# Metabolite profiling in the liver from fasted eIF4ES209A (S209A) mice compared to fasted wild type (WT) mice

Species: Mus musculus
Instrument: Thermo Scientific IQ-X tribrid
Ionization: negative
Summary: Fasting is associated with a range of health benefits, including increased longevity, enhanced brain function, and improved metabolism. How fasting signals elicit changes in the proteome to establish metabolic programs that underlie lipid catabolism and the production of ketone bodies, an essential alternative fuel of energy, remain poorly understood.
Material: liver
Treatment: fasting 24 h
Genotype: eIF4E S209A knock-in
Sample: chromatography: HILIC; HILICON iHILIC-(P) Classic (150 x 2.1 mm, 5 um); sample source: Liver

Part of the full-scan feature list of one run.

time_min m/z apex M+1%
12.04 230.076 2.8e4 -
12.04 309.171 2.4e4 19
12.04 146.095 1.9e4 -
12.04 185.045 1.0e4 -
12.04 211.109 1.0e4 -
12.06 237.124 1.0e5 13
12.06 173.045 1.7e4 -
12.06 170.082 1.2e4 -
12.06 326.197 1.1e4 -
12.06 219.066 1.1e4 -
12.09 327.181 2.0e4 -
12.09 126.056 1.4e4 -
12.09 187.061 1.2e4 -
12.12 93.019 1.5e4 -
12.14 123.045 1.4e4 -
12.22 114.902 2.0e4 -
12.25 116.035 3.4e4 -
12.25 184.061 1.8e4 -
12.25 156.066 1.1e4 -
12.27 100.985 6.9e4 -
12.27 239.140 4.3e4 14
12.27 205.832 1.2e4 -
12.30 317.874 1.2e4 -
12.30 132.868 1.2e4 -
12.33 91.030 4.8e4 -
12.35 238.108 2.7e4 -
12.35 122.025 2.3e4 -
12.35 266.089 1.3e4 -
12.38 94.993 4.1e4 -
12.38 158.944 1.3e4 -
12.38 143.071 1.2e4 -
12.43 103.040 9.9e4 -
12.43 125.036 2.6e4 -
12.43 99.020 1.1e4 -
12.48 74.994 2.3e4 -
12.48 94.030 1.9e4 -
12.48 116.025 1.0e4 -
12.51 91.040 3.8e4 -
12.51 101.061 1.7e4 -
12.51 156.943 1.1e4 -
12.51 204.913 1.0e4 -
12.54 166.054 1.4e5 -
12.54 82.030 3.4e4 -
12.54 87.045 2.1e4 -
12.54 113.036 1.6e4 -
12.54 99.009 1.3e4 -
12.56 100.985 6.9e4 -
12.56 93.019 1.6e4 -
12.56 97.041 1.4e4 -
12.56 162.960 1.1e4 -
12.59 103.040 9.7e4 -
12.61 283.264 2.7e4 22
12.64 253.217 1.2e4 -
12.69 110.025 2.1e4 -
12.72 280.860 1.3e4 34
12.75 158.925 9.9e4 -
12.75 478.790 7.7e4 -
12.75 500.772 3.5e4 -
12.75 194.927 3.4e4 -
12.75 338.817 2.4e4 -
12.75 298.858 1.9e4 -
12.75 576.767 1.6e4 -
12.75 249.876 1.4e4 -
12.75 138.932 1.1e4 -
12.77 260.873 1.5e5 -
12.77 96.960 1.4e5 -
12.77 143.915 8.2e4 -
12.77 276.847 2.7e4 -
12.77 238.877 2.6e4 -
12.77 316.869 2.5e4 -
12.77 298.829 1.8e4 -
12.77 358.850 1.6e4 -
12.77 522.754 1.5e4 -
12.77 268.856 1.5e4 -
12.77 257.865 1.2e4 -
12.77 196.885 1.2e4 -
12.77 278.871 1.0e4 -
12.77 276.839 1.0e4 -
12.80 196.895 7.7e4 -
12.80 282.855 3.8e4 -
12.80 134.895 3.8e4 -
12.80 300.854 1.3e4 -
12.82 191.020 9.3e4 -
12.82 195.906 1.0e4 -
12.85 194.906 6.7e4 -
12.85 136.892 1.2e4 -
12.93 74.025 1.1e5 -
12.93 207.956 1.5e4 -
12.93 99.009 1.2e4 -
12.96 103.040 9.7e4 -
12.96 100.986 7.1e4 -
12.98 93.019 1.7e4 -
13.01 100.040 3.4e4 -
13.01 86.025 1.9e4 -
13.01 158.944 1.1e4 -
13.04 255.233 1.4e5 -
13.04 111.020 6.6e4 -
13.04 90.971 5.0e4 -
13.09 94.993 5.7e4 -
13.11 127.015 1.2e4 -
13.11 91.024 1.1e4 -
13.14 318.858 1.2e5 -
13.14 158.925 5.2e4 -
13.17 91.030 3.7e4 -
13.17 340.840 2.1e4 -
13.19 124.040 3.3e4 -
13.19 129.056 1.9e4 -
13.19 135.050 1.7e4 -
13.22 74.991 4.3e4 -
13.22 123.056 1.1e4 -
13.22 108.045 9.8e3 -
13.25 235.170 2.1e4 -
13.25 115.004 1.4e4 -
13.25 280.377 1.3e4 -
13.25 112.999 1.2e4 -
13.25 156.943 1.1e4 -
13.27 82.030 3.4e4 -
13.27 219.175 2.9e4 -
13.27 92.022 2.6e4 -
13.27 115.076 2.0e4 -
13.30 109.041 1.7e4 -
13.32 103.040 8.8e4 -
13.32 91.030 3.8e4 -
13.32 163.061 2.0e4 -
13.35 115.004 1.4e4 -
13.38 137.036 1.3e4 -
13.40 195.051 2.7e4 -
13.40 93.019 1.8e4 -
13.40 185.112 1.5e4 -
13.43 98.025 1.0e5 -
13.46 94.981 1.7e5 -
13.46 146.966 3.3e4 -
13.46 89.043 2.8e4 -
13.46 268.924 1.5e4 -
13.48 228.932 4.8e4 -
13.48 350.870 2.3e4 -
13.48 334.896 2.2e4 -
13.48 416.842 1.9e4 -
13.48 76.970 1.9e4 -
13.48 294.903 1.2e4 -
13.48 400.868 1.2e4 -
13.51 162.907 6.6e4 -
13.51 164.905 2.6e4 -
13.51 124.007 2.1e4 -
13.51 240.160 1.3e4 -
13.51 250.861 1.2e4 -
13.53 206.897 3.2e4 -
13.53 432.816 1.8e4 -
13.53 280.377 1.3e4 -
13.53 208.895 1.1e4 -
13.53 154.062 1.0e4 -
13.56 123.902 8.3e4 -
13.61 74.968 5.3e4 -
13.61 97.965 3.0e4 -
13.61 86.985 2.2e4 -
13.61 97.984 1.4e4 -
13.61 100.965 1.4e4 -
13.64 130.975 5.0e4 -
13.67 376.772 3.6e4 -
13.67 430.740 3.3e4 -
13.67 596.668 2.1e4 -
13.67 436.774 2.0e4 -
13.67 512.686 1.9e4 -
13.67 240.857 1.6e4 -
13.67 514.684 1.2e4 -
13.67 474.729 1.1e4 -
13.69 320.844 1.5e5 3
13.69 414.766 1.4e5 3
13.69 336.818 1.3e5 4
13.69 374.773 9.5e4 -
13.69 496.712 8.5e4 -
13.69 301.849 7.7e4 -
13.69 114.980 6.1e4 -
13.69 194.908 6.0e4 -
13.69 536.704 5.5e4 -
13.69 196.926 5.4e4 -
13.69 318.864 5.1e4 -
13.69 618.650 4.8e4 -
13.69 260.906 4.6e4 -
13.69 498.710 3.7e4 -
13.69 357.815 3.3e4 -
13.69 724.614 2.9e4 26
13.69 141.955 2.9e4 -
13.69 285.854 2.5e4 -
13.69 538.702 2.4e4 -
13.69 620.648 2.4e4 -
13.69 458.756 2.3e4 -
13.69 317.823 2.2e4 -
13.69 420.800 2.1e4 -
13.69 374.831 2.1e4 -
13.69 160.953 2.0e4 -
13.69 552.678 2.0e4 -
13.69 439.761 2.0e4 -
13.69 634.624 1.8e4 -
13.69 740.588 1.8e4 -
13.69 303.847 1.7e4 32
13.69 282.888 1.6e4 -
13.69 582.692 1.5e4 -
13.69 203.908 1.4e4 -
13.69 334.838 1.4e4 -
13.69 432.738 1.3e4 -
13.69 252.893 1.3e4 -
13.69 172.926 1.3e4 -
13.69 636.622 1.2e4 -
13.69 644.667 1.2e4 -
13.69 341.821 1.1e4 -
13.69 407.792 1.1e4 -
13.69 554.676 1.1e4 -
13.69 496.769 1.1e4 -
13.69 276.861 1.1e4 -
13.69 742.587 1.1e4 -
13.69 660.641 1.1e4 -
13.69 216.916 1.0e4 -
13.69 561.700 1.0e4 -
13.69 864.525 9.8e3 -
13.72 480.738 1.7e5 5
13.72 180.952 1.1e5 -
13.72 520.730 9.2e4 -
13.72 285.875 8.2e4 -
13.72 586.702 7.9e4 -
13.72 602.676 6.9e4 -
13.72 163.937 5.3e4 -
13.72 341.841 4.9e4 -
13.72 219.903 4.1e4 12
13.72 325.868 3.7e4 -
13.72 269.901 3.7e4 -
13.72 522.728 3.6e4 -
13.72 604.675 3.6e4 -
13.72 423.787 3.5e4 -
13.72 642.669 3.4e4 -
13.72 358.857 3.3e4 -
13.72 158.970 3.3e4 -
13.72 708.640 3.2e4 18
13.72 407.813 3.1e4 -
13.72 580.694 2.9e4 -
13.72 456.777 2.9e4 32
13.72 564.720 2.7e4 -
13.72 179.911 2.4e4 -
13.72 269.880 2.4e4 -
13.72 424.829 2.2e4 -
13.72 692.666 2.1e4 -
13.72 846.552 2.0e4 -
13.72 658.642 1.9e4 -
13.72 463.780 1.9e4 -
13.72 325.847 1.6e4 -
13.72 702.632 1.5e4 -
13.72 479.754 1.5e4 -
13.72 309.873 1.5e4 -
13.72 545.726 1.4e4 -
13.72 300.872 1.3e4 -
13.72 298.862 1.3e4 -
13.72 472.751 1.3e4 -
13.72 287.873 1.2e4 -
13.72 244.932 1.2e4 -
13.72 628.693 1.2e4 -
13.72 862.526 1.2e4 -
13.72 224.883 1.2e4 -
13.72 280.850 1.2e4 -
13.72 562.741 1.1e4 -
13.72 198.963 1.1e4 -
13.72 391.818 1.1e4 -
13.72 848.551 1.1e4 -
13.72 484.735 1.1e4 -
13.72 764.606 1.1e4 -
13.72 166.936 1.0e4 -
13.72 578.715 1.0e4 -
13.74 448.790 1.5e5 7
13.74 366.844 1.5e5 5
13.74 310.878 1.4e5 6
13.74 504.756 9.4e4 -
13.74 156.952 7.8e4 -
13.74 220.944 6.4e4 -
13.74 304.870 6.2e4 -
13.74 302.890 5.9e4 -
13.74 203.929 5.8e4 -
13.74 570.728 5.8e4 -
13.74 200.942 5.6e4 -
13.74 488.782 5.5e4 -
13.74 184.968 4.2e4 -
13.74 626.694 3.3e4 -
13.74 342.883 3.2e4 -
13.74 286.916 3.1e4 -
13.74 588.700 3.0e4 -
13.74 220.892 2.9e4 -
13.74 440.803 2.8e4 -
13.74 506.754 2.6e4 -
13.74 610.720 2.5e4 -
13.74 138.946 2.4e4 -
13.74 187.934 2.4e4 -
13.74 139.975 2.1e4 -
13.74 187.955 2.1e4 -
13.74 548.746 2.1e4 -
13.74 830.578 2.0e4 -
13.74 180.932 1.9e4 -
13.74 572.727 1.9e4 -
13.74 160.955 1.9e4 -
13.74 442.782 1.8e4 -
13.74 220.900 1.7e4 -
13.74 288.896 1.7e4 -
13.74 391.840 1.7e4 -
13.74 814.605 1.6e4 -
13.74 447.806 1.6e4 -
13.74 480.795 1.5e4 -
13.74 686.658 1.5e4 -
13.74 253.906 1.4e4 -
13.74 676.692 1.3e4 -
13.74 160.957 1.2e4 -
13.74 294.904 1.2e4 -
13.74 464.821 1.1e4 -
13.74 306.868 1.1e4 -
13.74 566.719 1.1e4 -
13.77 228.932 9.7e4 -
13.77 432.816 6.4e4 -
13.77 350.870 5.4e4 -
13.77 140.978 4.5e4 -
13.77 554.754 2.9e4 -
13.77 472.808 2.4e4 -
13.77 220.897 2.3e4 -
13.77 164.978 2.2e4 -
13.77 204.970 2.2e4 -
13.77 284.898 1.9e4 -
13.77 204.918 1.8e4 -
13.77 416.842 1.7e4 -
13.77 309.894 1.6e4 -
13.77 182.936 1.5e4 -
13.77 182.939 1.5e4 -
13.77 260.886 1.3e4 -
13.77 408.855 1.2e4 -
13.77 268.924 1.2e4 -
13.77 529.752 1.2e4 -
13.77 204.924 1.2e4 -
13.77 594.747 1.1e4 -
13.77 490.781 1.1e4 -
13.77 532.772 1.0e4 -
13.77 546.767 1.0e4 -
13.80 147.963 1.9e4 -
13.80 138.944 1.8e4 -
13.80 138.948 1.4e4 -
13.80 116.966 1.4e4 -
13.80 171.960 1.1e4 -
13.82 116.963 6.9e4 -
13.82 116.964 3.6e4 -
13.82 118.964 2.7e4 -
13.82 100.988 2.5e4 -
13.85 99.006 3.6e4 -
13.85 96.988 2.9e4 -
13.85 81.991 1.6e4 -
13.85 115.001 1.3e4 -
13.88 72.971 1.6e4 -
13.88 72.972 1.3e4 -
13.90 123.902 7.8e4 -
13.90 125.900 3.4e4 -
13.90 127.897 1.1e4 -
13.93 118.918 1.4e4 -
13.96 91.030 3.2e4 -
13.99 145.062 2.1e4 -
14.01 96.009 4.8e4 -
14.04 85.004 1.2e4 -
14.06 93.019 1.5e4 -
14.06 165.040 1.4e4 -
14.09 225.169 4.9e4 -
14.09 97.029 1.3e4 -
14.12 124.007 1.6e4 -
14.17 105.936 3.9e4 -
14.17 195.051 2.9e4 -
14.17 135.030 1.6e4 -
14.19 112.052 3.7e4 -
14.19 238.891 2.3e4 -
14.19 240.160 1.7e4 -
14.19 125.024 1.5e4 -
14.22 120.066 1.3e4 -
14.22 346.055 9.9e3 -
14.25 94.993 5.2e4 -
14.25 280.377 1.2e4 -
14.27 103.040 8.1e4 -
14.27 111.020 6.0e4 -
14.27 84.009 2.7e4 -
14.27 118.051 2.4e4 -
14.27 115.004 1.4e4 -
14.30 91.030 3.5e4 -
14.30 107.934 1.8e4 -
14.30 90.010 1.0e4 -
14.32 114.056 2.3e4 -
14.40 121.041 1.7e5 -
14.40 143.035 2.7e4 -
14.40 164.071 1.0e4 -
14.43 306.076 2.3e4 -
14.43 76.970 1.8e4 -
14.43 114.902 1.7e4 -
14.46 88.040 1.1e5 -
14.46 96.009 4.9e4 -
14.48 93.019 1.7e4 -
14.53 281.248 1.8e4 -
14.56 96.970 1.7e5 -
14.56 123.902 6.5e4 -
14.59 103.040 8.5e4 -
14.64 91.030 3.4e4 -
14.66 94.980 1.7e5 -
14.66 146.966 2.2e4 -
14.69 78.959 4.2e4 -
